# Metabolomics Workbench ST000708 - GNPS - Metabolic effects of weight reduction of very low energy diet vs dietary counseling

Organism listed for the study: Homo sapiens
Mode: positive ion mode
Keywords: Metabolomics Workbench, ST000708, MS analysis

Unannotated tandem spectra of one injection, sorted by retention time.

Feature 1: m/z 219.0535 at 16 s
#,Peak m/z,INTENSITY
1,54.986,8
2,71.950,2
3,98.971,100
4,158.989,15
5,159.025,32
6,203.132,1

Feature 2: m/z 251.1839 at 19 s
#,Peak m/z,INTENSITY
1,65.041,3
2,89.916,2
3,98.982,2
4,121.033,13
5,130.933,9
6,137.991,2
7,149.022,100
8,155.010,2
9,177.052,16
10,190.848,7
11,190.989,3
12,197.905,3
13,205.092,7
14,209.060,3
15,209.104,2
16,209.128,7
17,234.081,4
18,251.187,22

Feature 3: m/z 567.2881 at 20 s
#,Peak m/z,INTENSITY
1,155.070,61
2,173.080,50
3,217.106,94
4,261.135,24
5,389.177,34
6,424.190,12
7,424.228,12
8,433.206,100
9,477.232,37
10,494.747,11
11,532.258,12
12,539.269,10
13,549.768,37
14,550.225,14
15,550.277,10
16,550.332,32
17,558.777,33
18,567.288,100

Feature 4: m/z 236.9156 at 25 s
#,Peak m/z,INTENSITY
1,136.941,52
2,137.948,2
3,138.940,100
4,176.878,1
5,194.102,1
6,236.918,32

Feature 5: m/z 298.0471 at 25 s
#,Peak m/z,INTENSITY
1,107.087,2
2,133.069,3
3,135.079,5
4,140.994,11
5,178.951,1
6,200.067,100
7,202.066,2
8,223.987,1
9,281.135,4
10,281.147,1
11,298.049,11

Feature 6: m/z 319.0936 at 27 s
#,Peak m/z,INTENSITY
1,94.931,7
2,122.924,2
3,136.940,16
4,138.938,19
5,176.880,2
6,176.939,1
7,198.953,1
8,218.943,6
9,220.902,2
10,220.941,12
11,221.037,1
12,234.920,2
13,234.931,1
14,236.919,7
15,236.934,2
16,244.798,1
17,274.911,7
18,319.095,100

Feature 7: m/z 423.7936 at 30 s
#,Peak m/z,INTENSITY
1,112.892,20
2,114.895,79
3,326.204,100

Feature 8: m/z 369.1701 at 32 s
#,Peak m/z,INTENSITY
1,85.032,5
2,105.072,64
3,121.069,7
4,136.947,2
5,158.080,7
6,213.057,3
7,369.167,100

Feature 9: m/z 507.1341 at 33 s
#,Peak m/z,INTENSITY
1,425.136,100
2,507.141,9

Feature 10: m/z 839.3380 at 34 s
#,Peak m/z,INTENSITY
1,425.136,29
2,453.167,100
3,839.339,15

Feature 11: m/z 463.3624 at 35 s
#,Peak m/z,INTENSITY
1,88.113,17
2,118.072,1
3,342.010,2
4,342.028,1
5,357.146,1
6,376.259,3
7,387.188,1
8,407.089,1
9,414.212,1
10,418.217,2
11,430.092,1
12,445.130,1
13,446.120,1
14,454.828,1
15,463.365,100

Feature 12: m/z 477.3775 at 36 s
#,Peak m/z,INTENSITY
1,89.062,2
2,102.127,29
3,417.216,3
4,417.267,3
5,460.258,1
6,460.282,3
7,477.379,100

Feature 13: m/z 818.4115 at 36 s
#,Peak m/z,INTENSITY
1,105.070,1
2,119.085,10
3,135.080,3
4,267.125,2
5,281.139,5
6,295.116,1
7,387.177,26
8,397.199,1
9,404.206,14
10,415.211,100
11,432.236,55
12,818.408,29

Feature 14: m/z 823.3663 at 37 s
#,Peak m/z,INTENSITY
1,409.161,21
2,437.193,100
3,453.171,1
4,823.362,28

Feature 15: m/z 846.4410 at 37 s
#,Peak m/z,INTENSITY
1,119.086,11
2,135.081,3
3,281.139,7
4,295.118,2
5,397.200,2
6,415.211,100
7,432.238,45
8,846.441,24

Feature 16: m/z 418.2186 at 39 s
#,Peak m/z,INTENSITY
1,69.032,1
2,93.063,2
3,107.086,2
4,108.092,2
5,115.051,1
6,118.075,2
7,119.085,53
8,120.089,46
9,121.093,15
10,122.094,1
11,133.067,5
12,136.084,4
13,137.082,5
14,283.138,2
15,400.207,2
16,401.178,1
17,401.201,2
18,418.221,100

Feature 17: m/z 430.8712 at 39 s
#,Peak m/z,INTENSITY
1,98.988,5
2,119.088,28
3,133.066,100
4,279.130,31
5,297.117,24
6,297.136,73
7,415.213,62

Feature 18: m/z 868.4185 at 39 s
#,Peak m/z,INTENSITY
1,453.166,100
2,454.170,96

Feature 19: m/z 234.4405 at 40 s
#,Peak m/z,INTENSITY
1,58.068,4
2,83.050,2
3,86.098,100
4,89.061,3
5,109.105,2
6,111.045,16
7,111.057,3
8,113.953,4
9,155.073,14
10,156.093,2
11,157.086,3
12,173.080,16
13,174.013,3
14,181.106,3
15,199.099,2
16,217.105,67
17,217.174,2
18,217.183,5

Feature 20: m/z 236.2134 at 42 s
#,Peak m/z,INTENSITY
1,58.068,9
2,59.071,3
3,86.098,100
4,87.101,66

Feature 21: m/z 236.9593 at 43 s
#,Peak m/z,INTENSITY
1,58.067,4
2,86.097,100
3,87.100,93
4,88.104,35
5,98.978,13

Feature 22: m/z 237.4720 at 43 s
#,Peak m/z,INTENSITY
1,58.067,6
2,59.071,4
3,86.097,100
4,87.101,91
5,88.104,22
6,98.976,2

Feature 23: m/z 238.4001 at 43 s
#,Peak m/z,INTENSITY
1,58.071,7
2,59.072,10
3,84.081,31
4,84.096,8
5,86.098,93
6,87.101,100
7,88.102,32
8,98.972,8
9,112.049,13
10,127.095,8
11,154.067,19
12,154.098,11
13,165.089,8
14,165.127,9
15,196.114,23
16,196.143,18
17,221.155,32
18,221.184,13

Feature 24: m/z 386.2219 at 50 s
#,Peak m/z,INTENSITY
1,83.050,8
2,133.066,4
3,134.069,1
4,145.101,3
5,173.095,3
6,173.131,1
7,175.016,5
8,183.116,1
9,201.126,1
10,219.100,2
11,227.045,3
12,252.133,2
13,257.059,11
14,283.104,1
15,313.120,92
16,351.201,1
17,369.138,1
18,369.182,100

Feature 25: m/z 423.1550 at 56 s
#,Peak m/z,INTENSITY
1,82.076,1
2,85.028,1
3,175.020,1
4,176.019,1
5,214.990,1
6,219.176,2
7,257.040,1
8,265.154,1
9,294.038,2
10,300.864,1
11,302.964,2
12,349.096,4
13,350.103,3
14,350.119,2
15,363.106,1
16,378.962,1
17,406.164,10
18,423.158,100

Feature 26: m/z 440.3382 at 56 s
#,Peak m/z,INTENSITY
1,57.073,5
2,71.087,8
3,85.028,4
4,99.008,6
5,113.134,8
6,117.017,3
7,119.090,1
8,134.974,2
9,144.105,1
10,145.048,2
11,162.966,1
12,180.980,53
13,198.992,34
14,259.944,1
15,311.115,21
16,423.245,42
17,423.343,2
18,440.338,100

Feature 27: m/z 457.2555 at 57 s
#,Peak m/z,INTENSITY
1,59.063,10
2,71.088,3
3,113.135,4
4,119.087,12
5,133.100,12
6,135.079,4
7,159.126,2
8,161.134,32
9,180.979,19
10,198.990,14
11,281.147,3
12,311.118,19
13,337.203,24
14,337.228,5
15,423.219,3
16,423.243,21
17,440.268,61
18,457.258,100

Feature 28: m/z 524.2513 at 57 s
#,Peak m/z,INTENSITY
1,165.033,1
2,175.015,1
3,275.066,2
4,313.122,1
5,331.131,13
6,339.037,2
7,377.090,6
8,387.194,6
9,395.103,28
10,433.154,8
11,451.165,100
12,507.230,7
13,524.254,15

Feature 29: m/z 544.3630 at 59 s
#,Peak m/z,INTENSITY
1,88.113,26
2,102.130,3
3,135.081,1
4,272.256,5
5,273.252,1
6,322.911,4
7,365.143,2
8,424.181,1
9,445.228,2
10,457.261,3
11,457.300,2
12,469.090,1
13,484.118,1
14,484.139,2
15,526.138,3
16,526.868,4
17,526.887,4
18,544.362,100

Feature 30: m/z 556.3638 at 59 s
#,Peak m/z,INTENSITY
1,100.114,10
2,119.087,3
3,133.096,2
4,161.132,6
5,261.109,2
6,261.117,2
7,263.127,5
8,281.143,1
9,327.198,2
10,327.210,1
11,371.238,3
12,439.235,1
13,457.253,9
14,457.298,1
15,496.291,2
16,539.411,2
17,554.582,2
18,556.364,100

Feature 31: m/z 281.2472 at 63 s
#,Peak m/z,INTENSITY
1,57.077,37
2,98.976,46
3,100.975,22
4,109.099,43
5,127.083,27
6,133.064,82
7,133.106,39
8,149.026,84
9,150.026,97
10,151.026,82
11,151.044,27
12,161.006,21
13,161.038,26
14,180.116,30
15,239.151,29
16,245.223,79
17,263.239,70
18,281.244,100

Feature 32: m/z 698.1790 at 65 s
#,Peak m/z,INTENSITY
1,498.157,2
2,521.137,12
3,521.172,1
4,550.168,3
5,579.153,4
6,594.170,12
7,594.202,3
8,638.158,100
9,656.145,1
10,698.181,44

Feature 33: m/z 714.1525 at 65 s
#,Peak m/z,INTENSITY
1,537.123,4
2,595.123,2
3,610.141,16
4,610.187,2
5,652.031,2
6,654.128,100
7,654.214,3
8,672.132,8
9,672.161,2
10,711.865,2
11,714.148,81

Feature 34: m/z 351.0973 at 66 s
#,Peak m/z,INTENSITY
1,98.977,6
2,183.072,7
3,267.175,3
4,268.132,11
5,277.090,11
6,277.113,5
7,351.101,100

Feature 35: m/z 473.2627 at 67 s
#,Peak m/z,INTENSITY
1,59.063,20
2,85.028,1
3,88.111,1
4,455.229,2
5,473.265,100

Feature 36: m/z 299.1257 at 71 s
#,Peak m/z,INTENSITY
1,55.056,2
2,81.068,2
3,83.088,2
4,95.088,16
5,96.950,21
6,97.101,2
7,109.104,9
8,130.939,83
9,181.163,3
10,187.002,100
11,243.066,43
12,263.235,23
13,281.239,20
14,299.123,46

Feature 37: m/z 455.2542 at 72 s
#,Peak m/z,INTENSITY
1,59.063,44
2,119.098,4
3,455.248,100

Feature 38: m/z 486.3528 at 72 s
#,Peak m/z,INTENSITY
1,88.112,53
2,427.221,6
3,469.353,9
4,486.351,100

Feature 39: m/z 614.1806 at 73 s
#,Peak m/z,INTENSITY
1,227.200,5
2,359.273,1
3,496.141,1
4,496.163,1
5,541.144,1
6,555.172,12
7,597.171,1
8,597.427,2
9,614.178,100

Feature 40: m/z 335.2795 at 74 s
#,Peak m/z,INTENSITY
1,57.071,9
2,89.059,14
3,149.024,7
4,256.965,86
5,335.276,100

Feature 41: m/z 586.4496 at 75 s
#,Peak m/z,INTENSITY
1,89.062,2
2,133.085,5
3,162.953,2
4,177.113,3
5,309.186,1
6,371.242,1
7,415.253,21
8,429.254,1
9,466.140,1
10,525.552,1
11,527.200,1
12,527.222,4
13,527.239,2
14,541.432,1
15,569.419,4
16,569.447,2
17,584.585,1
18,586.451,100

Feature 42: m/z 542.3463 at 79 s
#,Peak m/z,INTENSITY
1,88.114,4
2,89.061,6
3,100.113,12
4,133.065,6
5,133.086,8
6,177.112,6
7,231.100,7
8,249.110,15
9,291.168,3
10,309.175,4
11,371.228,28
12,422.216,2
13,483.232,2
14,483.247,2
15,483.269,4
16,525.187,4
17,525.404,14
18,542.344,100

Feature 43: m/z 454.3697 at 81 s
#,Peak m/z,INTENSITY
1,89.057,2
2,89.062,6
3,100.113,5
4,101.057,4
5,133.087,12
6,177.111,5
7,221.127,4
8,239.170,4
9,283.176,52
10,437.322,6
11,437.339,28
12,454.367,100

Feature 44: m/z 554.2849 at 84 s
#,Peak m/z,INTENSITY
1,129.073,2
2,171.115,2
3,223.063,3
4,354.285,2
5,365.268,8
6,379.169,3
7,413.272,96
8,449.256,5
9,450.175,2
10,474.317,3
11,502.325,1
12,508.339,4
13,537.353,7
14,554.283,100

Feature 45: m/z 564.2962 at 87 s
#,Peak m/z,INTENSITY
1,119.085,34
2,133.063,4
3,133.071,1
4,133.087,2
5,149.057,2
6,279.116,7
7,340.113,3
8,413.197,17
9,427.164,3
10,439.126,3
11,547.265,100
12,547.305,14
13,547.333,4

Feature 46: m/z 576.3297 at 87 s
#,Peak m/z,INTENSITY
1,88.114,66
2,89.059,9
3,133.082,9
4,133.090,2
5,177.110,14
6,184.072,19
7,186.069,4
8,277.220,5
9,283.166,2
10,329.297,7
11,455.215,6
12,456.096,11
13,479.361,4
14,479.384,29
15,479.403,35
16,496.424,100
17,496.452,14
18,559.381,12

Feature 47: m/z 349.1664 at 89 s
#,Peak m/z,INTENSITY
1,98.985,10
2,149.023,7
3,166.080,2
4,264.041,5
5,267.171,12
6,289.169,7
7,289.191,2
8,313.981,8
9,331.962,5
10,349.165,100

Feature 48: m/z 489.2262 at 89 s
#,Peak m/z,INTENSITY
1,105.074,19
2,119.047,5
3,133.068,3
4,249.100,11
5,249.124,11
6,369.151,7
7,383.148,32
8,385.220,14
9,392.339,9
10,392.353,14
11,429.133,5
12,489.223,100

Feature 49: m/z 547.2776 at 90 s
#,Peak m/z,INTENSITY
1,59.063,10
2,119.089,6
3,125.000,2
4,133.088,2
5,292.243,5
6,383.144,49
7,383.186,4
8,404.226,4
9,425.146,7
10,425.195,7
11,426.357,4
12,427.118,4
13,427.155,4
14,427.180,11
15,530.348,3
16,530.380,28
17,530.402,2
18,547.278,100

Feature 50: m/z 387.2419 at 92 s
#,Peak m/z,INTENSITY
1,98.978,1
2,131.083,3
3,173.128,5
4,215.130,3
5,267.163,100
6,268.161,1
7,285.170,1
8,326.910,2
9,327.065,2
10,327.080,10
11,327.127,4
12,327.190,22
13,327.220,12
14,329.329,6
15,369.322,2
16,370.123,5
17,370.147,3
18,370.253,1

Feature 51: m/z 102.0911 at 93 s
#,Peak m/z,INTENSITY
1,58.068,2
2,60.048,100
3,60.085,13
4,74.100,1
5,102.094,77

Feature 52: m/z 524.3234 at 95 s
#,Peak m/z,INTENSITY
1,54.990,1
2,98.977,1
3,125.002,1
4,182.996,10
5,183.018,1
6,184.074,15
7,185.075,1
8,321.210,27
9,321.246,1
10,341.265,1
11,390.249,1
12,405.236,4
13,451.167,2
14,464.114,1
15,465.249,40
16,483.157,1
17,488.134,1
18,524.328,100

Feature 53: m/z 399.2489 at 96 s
#,Peak m/z,INTENSITY
1,83.087,4
2,101.100,7
3,173.096,5
4,174.937,7
5,199.076,6
6,214.953,4
7,256.960,27
8,256.972,14
9,256.983,8
10,296.294,73
11,299.144,7
12,299.164,29
13,338.967,100
14,339.009,9
15,339.217,4
16,381.327,14
17,382.175,5
18,399.245,74

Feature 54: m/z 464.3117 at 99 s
#,Peak m/z,INTENSITY
1,299.927,9
2,341.003,3
3,342.998,4
4,343.043,6
5,405.236,49
6,429.104,6
7,431.075,5
8,447.124,11
9,447.185,8
10,447.353,5
11,464.314,100

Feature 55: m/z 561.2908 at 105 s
#,Peak m/z,INTENSITY
1,59.064,17
2,59.072,5
3,397.150,15
4,397.164,4
5,441.143,19
6,501.160,6
7,501.184,13
8,501.206,4
9,561.294,100

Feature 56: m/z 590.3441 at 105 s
#,Peak m/z,INTENSITY
1,88.114,19
2,100.113,3
3,165.032,3
4,183.042,6
5,229.003,11
6,379.110,5
7,435.169,48
8,491.205,2
9,491.236,23
10,493.398,2
11,493.415,4
12,510.442,13
13,530.116,2
14,530.140,2
15,530.174,2
16,532.321,2
17,532.333,3
18,590.342,100

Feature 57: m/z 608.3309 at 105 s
#,Peak m/z,INTENSITY
1,104.105,5
2,104.111,8
3,162.951,21
4,184.079,9
5,236.998,17
6,353.146,6
7,429.214,6
8,433.208,47
9,445.196,10
10,445.214,16
11,489.220,48
12,492.280,74
13,496.760,14
14,548.231,4
15,548.273,11
16,548.301,100
17,591.334,29
18,591.367,23

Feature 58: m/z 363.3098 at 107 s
#,Peak m/z,INTENSITY
1,89.061,11
2,133.085,11
3,177.114,11
4,195.124,64
5,198.974,26
6,201.146,14
7,202.152,8
8,242.958,19
9,242.983,20
10,243.055,42
11,251.063,13
12,259.024,11
13,285.168,9
14,286.149,7
15,286.168,19
16,328.237,7
17,328.254,7
18,363.315,100

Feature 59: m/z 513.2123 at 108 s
#,Peak m/z,INTENSITY
1,184.074,1
2,186.079,2
3,187.014,1
4,250.985,16
5,328.200,1
6,393.184,4
7,453.193,2
8,457.152,100
9,495.368,1
10,513.213,45

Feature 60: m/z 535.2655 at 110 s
#,Peak m/z,INTENSITY
1,59.064,26
2,119.085,29
3,120.090,17
4,256.957,7
5,263.110,3
6,263.130,4
7,264.125,7
8,363.178,14
9,383.190,4
10,384.180,9
11,384.207,5
12,398.176,4
13,398.201,10
14,414.943,3
15,414.956,14
16,415.120,11
17,518.227,3
18,518.255,100

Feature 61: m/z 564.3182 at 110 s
#,Peak m/z,INTENSITY
1,88.114,13
2,100.111,6
3,119.083,6
4,133.065,5
5,220.124,3
6,223.148,2
7,225.066,2
8,235.146,21
9,237.162,5
10,279.121,5
11,331.145,15
12,413.182,7
13,465.218,13
14,504.159,4
15,547.274,14
16,547.305,4
17,547.328,3
18,564.323,100

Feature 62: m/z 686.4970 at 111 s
#,Peak m/z,INTENSITY
1,177.116,1
2,255.231,32
3,387.307,1
4,441.268,1
5,459.280,2
6,626.255,4
7,669.475,10
8,669.496,2
9,686.504,100

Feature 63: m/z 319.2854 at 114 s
#,Peak m/z,INTENSITY
1,89.065,79
2,98.974,50
3,119.017,24
4,151.098,83
5,167.037,14
6,176.101,30
7,214.947,66
8,214.963,33
9,240.995,35
10,258.995,54
11,319.288,100

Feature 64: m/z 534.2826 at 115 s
#,Peak m/z,INTENSITY
1,104.107,5
2,105.071,2
3,119.048,3
4,119.085,25
5,133.065,7
6,146.980,2
7,223.139,2
8,263.124,11
9,307.113,1
10,329.289,3
11,383.189,9
12,397.162,5
13,397.176,3
14,397.202,3
15,474.235,2
16,474.262,6
17,475.269,37
18,517.261,100

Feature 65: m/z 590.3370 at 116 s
#,Peak m/z,INTENSITY
1,83.089,2
2,100.113,5
3,165.030,6
4,183.038,4
5,229.002,20
6,379.102,8
7,417.174,3
8,435.170,100
9,473.244,1
10,473.264,1
11,473.288,2
12,491.230,22
13,532.328,8
14,532.357,5
15,590.333,82

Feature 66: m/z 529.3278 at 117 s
#,Peak m/z,INTENSITY
1,104.107,12
2,260.932,1
3,286.949,2
4,296.058,2
5,309.218,2
6,327.288,6
7,329.206,2
8,433.202,3
9,433.225,1
10,445.205,5
11,473.120,17
12,489.222,3
13,490.781,2
14,492.339,11
15,492.361,2
16,499.791,6
17,527.647,2
18,529.330,100

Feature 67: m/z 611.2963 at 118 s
#,Peak m/z,INTENSITY
1,104.107,5
2,162.944,2
3,184.073,2
4,281.056,1
5,355.067,1
6,356.070,3
7,445.198,3
8,489.223,2
9,493.270,1
10,510.355,15
11,527.200,1
12,532.330,3
13,549.302,5
14,549.319,2
15,581.306,1
16,593.303,1
17,594.234,3
18,611.296,100

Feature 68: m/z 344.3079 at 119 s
#,Peak m/z,INTENSITY
1,58.068,2
2,77.041,1
3,98.985,31
4,152.054,1
5,153.069,5
6,174.993,21
7,215.020,4
8,228.082,2
9,233.027,1
10,233.047,3
11,251.001,21
12,268.297,4
13,285.276,3
14,309.236,2
15,327.007,62
16,327.078,100
17,327.122,2
18,344.305,54

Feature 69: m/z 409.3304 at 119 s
#,Peak m/z,INTENSITY
1,57.070,10
2,149.024,42
3,165.087,13
4,177.088,9
5,191.138,5
6,201.126,14
7,265.184,11
8,279.031,33
9,288.954,11
10,289.218,11
11,391.324,13
12,409.327,100

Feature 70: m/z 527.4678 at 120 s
#,Peak m/z,INTENSITY
1,89.061,21
2,90.065,3
3,133.086,32
4,134.090,10
5,177.112,11
6,178.117,7
7,195.123,2
8,221.138,2
9,239.147,6
10,240.158,3
11,283.174,6
12,284.176,3
13,327.199,93
14,328.202,100
15,454.118,2
16,510.198,5
17,510.408,34
18,525.784,3

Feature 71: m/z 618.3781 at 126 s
#,Peak m/z,INTENSITY
1,88.113,27
2,531.275,1
3,559.163,2
4,618.377,100

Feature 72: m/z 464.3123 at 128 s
#,Peak m/z,INTENSITY
1,88.116,13
2,147.058,1
3,173.019,3
4,223.065,3
5,282.040,4
6,292.303,16
7,310.309,25
8,343.009,7
9,446.303,4
10,447.105,4
11,447.117,5
12,464.309,100

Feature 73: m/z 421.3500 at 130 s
#,Peak m/z,INTENSITY
1,88.114,9
2,89.063,19
3,151.103,3
4,212.166,15
5,239.150,52
6,257.000,47
7,299.179,13
8,300.982,30
9,361.216,58
10,361.229,70
11,380.172,10
12,404.279,15
13,421.348,100

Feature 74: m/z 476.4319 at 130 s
#,Peak m/z,INTENSITY
1,100.112,22
2,201.113,1
3,221.092,4
4,295.180,17
5,295.196,35
6,296.197,100
7,355.202,3
8,355.216,10
9,355.232,4
10,356.219,48
11,356.251,2
12,356.268,7
13,364.163,3
14,364.180,4
15,393.219,3
16,393.244,6
17,416.282,9
18,476.426,41
